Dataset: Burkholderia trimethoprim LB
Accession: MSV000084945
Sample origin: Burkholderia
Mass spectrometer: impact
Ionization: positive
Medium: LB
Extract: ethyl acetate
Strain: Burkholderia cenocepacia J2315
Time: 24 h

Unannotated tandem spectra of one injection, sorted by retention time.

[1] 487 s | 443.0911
171.0293	5
183.0920	100
184.0951	14
199.0247	47
211.9960	20
213.0033	8
227.0197	32
245.9835	17
261.0074	78
262.0111	9
443.0909	14

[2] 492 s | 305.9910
182.0080	3
210.0033	5
213.9805	5
218.0919	3
224.0196	4
241.9762	44
242.9782	10
243.9728	8
248.1399	8
256.9997	100
258.0025	22
258.9956	23
304.2010	10

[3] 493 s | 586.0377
262.0396	6
265.0088	16
277.0091	19
280.0320	67
292.0320	100
293.0346	12
310.0424	21

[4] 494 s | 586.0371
245.0366	9
249.0257	5
262.0396	7
265.0095	12
277.0086	15
280.0323	61
281.0342	7
292.0321	100
293.0348	15
294.0287	7
310.0429	22

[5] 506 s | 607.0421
261.0076	4
282.9891	63
283.9915	7
284.9873	7
315.0154	100
316.0178	13
317.0116	9

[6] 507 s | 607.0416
282.9890	69
283.9910	8
284.9855	5
315.0151	100
316.0171	12
317.0119	8

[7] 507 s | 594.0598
199.0244	30
211.9963	10
213.0038	4
214.0110	4
227.0195	31
228.0236	3
229.0169	2
245.9842	9
261.0070	100
262.0105	13
263.0031	8
334.0601	26
335.0609	3
594.0585	14

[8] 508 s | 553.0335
199.0246	22
211.9965	13
213.0031	5
227.0190	20
245.9846	8
261.0069	100
262.0098	8
263.0037	9

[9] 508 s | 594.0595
199.0243	32
200.0275	3
211.9957	10
213.0029	5
214.0102	3
227.0194	33
228.0230	3
245.9839	12
261.0069	100
262.0093	12
263.0038	9
334.0601	22
335.0644	2
594.0582	11

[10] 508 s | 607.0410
282.9892	62
283.9919	6
284.9851	5
315.0152	100
316.0174	11
317.0105	10

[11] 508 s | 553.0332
199.0247	24
211.9966	9
213.0033	3
227.0197	18
245.9836	9
261.0070	100
262.0096	11
263.0032	8

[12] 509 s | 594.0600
199.0249	30
200.0283	3
211.9966	10
213.0032	4
214.0112	3
227.0194	31
228.0239	4
245.9843	10
261.0073	100
262.0102	11
263.0038	9
334.0597	20
335.0633	3
594.0588	11

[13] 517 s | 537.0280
240.0150	100
241.0170	8
242.0119	7
254.0302	17
264.0157	6
282.0247	8
310.0186	5
495.0157	42
496.0190	11
497.0160	7
537.0273	21

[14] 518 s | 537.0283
224.9921	5
240.0150	100
241.0160	12
242.0105	6
254.0300	15
282.0258	8
310.0183	6
495.0161	44
496.0208	9
497.0125	7
537.0278	19

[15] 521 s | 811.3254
409.1621	100
410.1651	23
411.1659	3
425.1438	58
426.1497	15

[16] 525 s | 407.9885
106.9982	79
255.9919	55
267.9916	11
283.9868	29
299.9638	60
300.9660	8
301.9968	26
314.9878	8
327.9593	18
342.9828	11
345.9696	24
360.9921	100
361.9952	17
362.9888	11

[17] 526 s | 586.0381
123.1172	6
216.1226	19
245.0365	5
262.0390	6
265.0078	11
277.0085	16
280.0318	58
281.0333	7
292.0320	100
293.0342	12
294.0289	7

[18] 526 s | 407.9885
106.9983	81
255.9919	59
267.9920	14
283.9870	28
299.9643	67
300.9678	11
301.9973	23
314.9909	12
327.9590	20
342.9837	10
345.9701	27
360.9928	100
361.9957	15
362.9900	9

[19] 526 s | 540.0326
199.0249	3
240.0141	7
241.0179	3
242.0103	5
265.0085	18
280.0326	100
281.0346	8
282.0276	6
496.0204	5
497.0135	7
540.0314	23

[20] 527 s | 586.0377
216.1233	10
249.0264	5
262.0397	7
265.0091	16
277.0081	18
280.0318	62
281.0360	7
282.0284	4
292.0319	100
293.0343	14
294.0303	7
310.0418	8
586.0366	6

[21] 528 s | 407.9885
106.9985	78
255.9923	64
267.9913	11
283.9874	28
299.9645	65
300.9669	10
301.9976	28
314.9917	12
327.9591	23
342.9850	12
345.9698	26
360.9931	100
361.9972	17
362.9908	9

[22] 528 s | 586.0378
216.1237	5
245.0373	6
265.0093	15
277.0083	16
280.0324	48
281.0353	6
282.0297	7
292.0322	100
293.0341	10
294.0279	7
310.0418	10
586.0368	8

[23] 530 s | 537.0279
222.0040	28
236.0193	5
240.0147	100
241.0185	7
242.0098	5
249.9999	12
264.0142	13
280.0329	4
447.0130	5
449.0100	6
495.0170	76
496.0193	19
497.0142	9
537.0262	15

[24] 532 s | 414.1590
154.1588	31
171.0296	6
199.0248	78
200.0266	5
211.9959	35
213.0026	11
214.0113	8
227.0198	52
228.0226	7
245.9842	30
261.0073	100
262.0101	10
263.0036	6
414.1584	86

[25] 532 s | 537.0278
222.0047	23
223.0085	4
236.0194	5
240.0148	90
241.0176	9
242.0126	5
250.0006	8
264.0150	13
447.0117	5
449.0110	7
495.0170	100
496.0193	22
497.0128	14
537.0272	24

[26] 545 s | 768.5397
261.0068	6
376.2596	100
377.2630	24
378.2676	2
393.2856	34
394.2880	10
395.2322	4
398.2415	74
404.2406	3
582.8591	5
583.3620	2

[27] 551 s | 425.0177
261.0039	6
276.0274	28
277.0320	6
304.0215	6
308.0010	11
332.0164	24
335.9961	8
363.9887	100
364.9924	17
365.9894	8
379.0126	55
380.0180	12
407.0071	17
425.0178	95

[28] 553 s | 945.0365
189.0036	3
215.0194	34
363.9893	4
379.0128	57
380.0154	10
381.0116	6
407.0078	15
425.0183	100
426.0214	20
427.0161	11
455.0109	5
473.0215	36
474.0241	9
475.0193	5

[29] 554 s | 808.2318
136.0760	38
165.0548	19
182.0814	100
183.0844	9
215.0191	10
336.2169	84
337.2209	18
379.0135	21
380.0175	4
407.0067	4
425.0185	27
426.0214	5
437.1935	7
473.0200	9

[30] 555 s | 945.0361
215.0193	33
363.9893	5
379.0125	57
380.0154	10
381.0107	5
407.0081	17
408.0118	4
425.0180	100
426.0212	18
427.0152	9
455.0107	4
473.0209	36
474.0244	8
475.0186	5

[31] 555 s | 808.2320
136.0756	32
155.1429	4
165.0544	19
182.0812	100
183.0838	9
215.0195	12
336.2174	75
337.2199	16
379.0137	22
425.0179	24
437.1934	21
473.0202	8

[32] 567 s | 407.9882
106.9983	100
222.0044	18
255.9916	45
280.9985	15
282.0075	17
299.9635	28
301.9975	17
313.9796	24
314.9860	14
327.9583	10
342.9830	11
359.9853	65
360.9911	36
361.9870	10

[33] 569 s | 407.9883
106.9984	100
222.0048	20
255.9922	43
280.9993	12
282.0074	15
299.9641	28
301.9981	18
313.9802	26
314.9872	13
327.9598	9
342.9832	9
359.9848	55
360.9920	38
361.9887	10

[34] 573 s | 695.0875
118.0652	9
157.0763	4
175.0863	31
176.0899	4
199.0242	18
211.9961	4
227.0195	23
245.9842	6
261.0071	100
262.0105	11
263.0043	10
435.0859	14
436.0872	4
695.0850	33

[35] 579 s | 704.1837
119.0853	7
135.0806	2
289.9794	100
290.9827	13
291.9755	13
415.2098	2

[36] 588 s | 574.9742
91.0537	5
119.0858	19
228.9684	17
243.9916	100
244.9952	12
245.9876	11
289.9793	7
299.9648	22
315.9943	13
573.1791	8
574.9741	53

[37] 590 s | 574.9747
119.0851	7
196.9951	4
198.0032	4
228.9688	18
243.9921	100
244.9945	11
245.9880	8
261.0076	4
283.0053	4
289.9799	8
299.9648	21
302.9880	4
315.9955	12
574.9731	36

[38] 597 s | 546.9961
251.0085	9
261.0077	4
269.0174	45
287.9656	12
296.9943	14
302.9872	100
303.9905	13
304.9831	9
315.0054	30

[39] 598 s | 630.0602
199.0246	19
211.9963	7
213.0029	2
227.0194	23
245.9835	7
261.0072	100
262.0099	12
263.0034	8
370.0604	12
630.0591	7

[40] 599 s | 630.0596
199.0249	25
200.0276	2
211.9961	8
213.0029	4
214.0119	3
227.0197	28
228.0230	3
245.9840	7
261.0073	100
262.0099	12
263.0039	9
370.0594	10
630.0602	5

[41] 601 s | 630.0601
122.0605	2
199.0247	26
200.0273	2
211.9961	8
213.0031	4
214.0106	3
227.0193	27
228.0229	3
245.9838	9
261.0071	100
262.0102	11
263.0033	9
370.0594	9
630.0582	6

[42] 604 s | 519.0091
199.0244	23
211.9947	10
213.0035	4
227.0197	20
245.9846	9
261.0069	100
262.0100	11
263.0033	7
409.9768	8
471.0055	10

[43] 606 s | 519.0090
199.0246	23
211.9953	13
213.0031	4
227.0197	17
245.9835	8
261.0070	100
262.0099	11
263.0031	8
331.0104	3
378.0054	3
409.9755	8
425.0013	3
452.9918	3
471.0047	10

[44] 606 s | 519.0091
199.0247	33
211.9968	16
213.0022	5
214.0124	3
227.0197	25
228.0217	3
245.9839	11
261.0068	100
262.0098	11
263.0031	8
378.0046	4
409.9775	10
425.0016	3
471.0042	11

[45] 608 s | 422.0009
373.9971	83
375.0026	19
406.9770	26
407.9787	5
422.0003	100

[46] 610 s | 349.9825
106.9981	51
228.9679	11
236.0192	6
243.9919	100
244.9948	9
245.9881	8
271.9334	3
287.9638	41
288.9669	5
289.9613	6
301.9790	12
302.9870	66
303.9882	11
304.9833	12

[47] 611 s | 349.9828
106.9984	46
228.9684	11
236.0200	5
243.9916	100
244.9944	9
245.9877	8
286.9557	3
287.9638	46
288.9676	5
289.9591	6
301.9790	13
302.9875	75
303.9893	10
304.9825	9

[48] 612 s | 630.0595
199.0243	21
200.0271	2
211.9957	6
213.0028	3
214.0109	2
227.0191	23
228.0224	3
245.9834	6
261.0069	100
262.0095	12
263.0031	9
370.0593	11
630.0578	2

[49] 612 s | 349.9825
106.9983	57
228.9680	11
236.0190	5
243.9917	100
244.9942	11
245.9880	10
286.9558	4
287.9639	45
288.9654	5
289.9602	6
301.9796	14
302.9868	80
303.9897	12
304.9829	7

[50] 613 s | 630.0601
199.0242	21
211.9958	6
213.0026	3
214.0113	2
227.0192	24
228.0223	3
245.9833	6
261.0067	100
262.0098	12
263.0031	9
370.0585	10
630.0563	2

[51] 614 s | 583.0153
240.0144	100
241.0171	11
254.0299	33
282.0244	23
356.0074	11
432.9799	10
448.0037	26
449.0088	11
479.9763	11
494.9985	9
541.0039	64
542.0057	13
543.0001	10
583.0141	85

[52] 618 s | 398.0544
171.0294	4
199.0240	29
200.0270	3
211.9956	19
213.0027	6
214.0106	5
227.0191	19
228.0224	3
245.9829	13
261.0067	100
262.0094	10
263.0037	7

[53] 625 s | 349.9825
106.9981	41
192.0481	6
228.9693	6
243.9917	100
244.9944	11
245.9876	10
253.9763	8
255.9913	10
268.9996	6
287.9637	34
301.9805	15
302.9876	52
303.9899	7
304.9841	7

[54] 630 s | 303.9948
179.9932	8
181.0011	9
207.9883	12
208.9957	16
210.0035	8
223.0121	10
230.0091	7
240.9682	31
241.9757	44
255.9922	29
256.9999	72
258.0030	13
258.9962	8
303.9950	100

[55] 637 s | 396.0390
154.9984	4
157.0144	3
170.0222	5
182.9920	4
198.0175	3
200.9490	7
203.0018	25
215.9736	10
230.9966	100
231.9986	11
232.9925	10
243.9687	6
258.9919	15
349.0416	3

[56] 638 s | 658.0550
199.0242	15
211.9956	4
227.0205	19
261.0070	100
262.0103	12
263.0031	10
398.0542	5

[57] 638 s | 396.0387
154.9979	6
156.0055	3
157.0133	3
170.0219	7
182.9937	3
200.9495	8
203.0016	25
204.0053	3
215.9729	14
230.9965	100
231.9996	9
232.9918	8
243.9672	6
258.9915	11

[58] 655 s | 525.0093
224.9928	5
240.0145	100
241.0175	15
242.0131	6
254.0320	13
282.0258	4
298.0019	9
467.9782	7
482.9994	52
484.0009	11
484.9979	8
525.0084	19

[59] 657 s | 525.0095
224.9919	8
240.0146	100
241.0176	15
242.0104	7
254.0302	15
282.0249	5
298.0028	10
482.9989	52
484.0031	9
484.9982	8
525.0084	18

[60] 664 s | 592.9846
236.0199	3
253.9757	5
269.0001	10
287.9633	9
296.9941	19
297.9975	3
301.9787	4
302.9870	97
303.9899	13
304.9839	12
313.9977	7
315.0048	100
316.0070	12
317.0017	9
